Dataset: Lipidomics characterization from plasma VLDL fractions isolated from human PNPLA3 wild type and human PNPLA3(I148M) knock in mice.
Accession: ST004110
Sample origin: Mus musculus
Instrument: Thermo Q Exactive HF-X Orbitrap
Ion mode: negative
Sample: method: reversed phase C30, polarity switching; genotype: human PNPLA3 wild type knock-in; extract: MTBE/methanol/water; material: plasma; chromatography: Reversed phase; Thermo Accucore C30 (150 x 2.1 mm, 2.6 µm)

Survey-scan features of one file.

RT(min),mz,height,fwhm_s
12.45,344.9794,6.1e5,96
12.45,468.9418,5.9e5,22
12.45,482.9577,4.4e5,18
12.45,586.8380,3.5e5,18
12.51,762.5096,2.4e6,7
12.51,249.0496,6.5e5,6
12.51,776.5467,5.3e5,12
12.52,346.8722,6.5e5,4
12.52,348.8697,5.1e5,4
12.54,586.9035,3.6e5,72
12.55,280.9830,4.7e5,87
12.55,248.9535,4.0e5,8
12.60,826.5625,2.9e7,11
12.63,894.5497,1.1e6,11
12.63,788.5257,4.8e5,8
12.64,962.5368,3.3e5,10
12.69,346.8721,6.7e5,4
12.69,348.8699,4.1e5,5
12.70,852.5777,4.6e6,10
12.71,572.8878,3.3e5,67
12.74,249.0455,8.5e5,8
12.77,248.9048,6.5e5,5
12.77,249.0057,3.5e5,20
12.80,870.5496,1.7e6,11
12.80,247.1053,4.3e5,32
12.80,938.5368,4.0e5,14
12.82,802.5623,5.3e7,10
12.82,289.1156,1.4e6,29
12.82,200.6401,5.2e5,10
12.82,742.5397,3.5e5,9
12.82,200.6461,3.3e5,11
12.83,229.0942,1.1e6,30
12.83,275.0999,6.8e5,18
12.86,871.5530,9.4e5,11
12.86,249.0409,4.4e5,7
12.86,482.9575,4.0e5,11
12.86,802.4741,3.4e5,10
12.87,248.9025,7.9e5,6
12.93,828.5776,4.7e6,12
12.93,738.5096,8.0e5,8
13.02,764.5251,5.7e5,8
13.07,248.9400,3.2e5,17
13.08,249.0456,8.3e5,15
13.11,864.5785,3.1e5,10
13.14,249.0027,3.8e5,32
13.16,714.5095,5.3e5,7
13.16,248.9535,4.1e5,19
13.23,797.6061,2.8e7,10
13.23,796.5999,1.9e6,10
13.23,865.5935,1.2e6,10
13.23,953.5390,5.2e5,7
13.23,516.9188,4.3e5,10
13.23,552.8772,3.4e5,13
13.24,885.5518,1.1e7,7
13.24,813.5991,3.6e5,13
13.24,468.9418,3.4e5,13
13.24,933.5811,3.3e5,10
13.30,828.5779,3.2e6,12
13.33,746.5148,1.1e6,7
13.39,854.5924,4.2e5,14
13.43,249.0436,8.6e5,20
13.43,861.5513,6.9e5,7
13.45,346.8721,5.4e5,4
13.45,348.8698,4.0e5,5
13.52,840.5777,4.6e5,11
13.54,709.5534,2.1e6,8
13.60,212.9106,4.5e5,8
13.63,748.5303,4.5e5,7
13.66,248.9674,2.3e6,6
13.66,249.0060,3.6e5,14
13.69,248.9053,5.5e5,5
13.72,346.8721,8.6e5,8
13.72,348.8699,7.9e5,6
13.76,816.5778,7.3e5,12
13.76,722.5148,4.4e5,8
13.76,838.5983,3.6e5,13
13.78,248.9853,1.0e6,48
13.78,812.5831,4.3e5,13
13.81,384.9358,3.2e5,45
13.82,280.9400,3.5e5,38
13.85,887.5673,5.6e5,7
13.88,248.9427,3.8e5,24
13.97,249.0044,3.3e5,17
13.99,878.5935,7.1e6,10
13.99,946.5810,4.8e5,9
14.03,775.5986,6.8e5,9
14.06,778.5620,2.3e6,10
14.06,249.0463,8.7e5,13
14.06,346.8721,5.8e5,4
14.07,248.9046,6.0e5,19
14.09,249.0494,6.2e5,8
14.10,248.8997,8.4e5,32
14.15,804.5778,2.0e7,11
14.18,872.5650,9.6e5,12
14.22,249.0018,3.2e5,9
14.26,831.5970,7.7e5,16
14.28,249.0405,3.5e5,9
14.29,790.5408,8.7e5,7
14.29,248.9535,4.4e5,28
14.39,854.5934,1.9e7,10
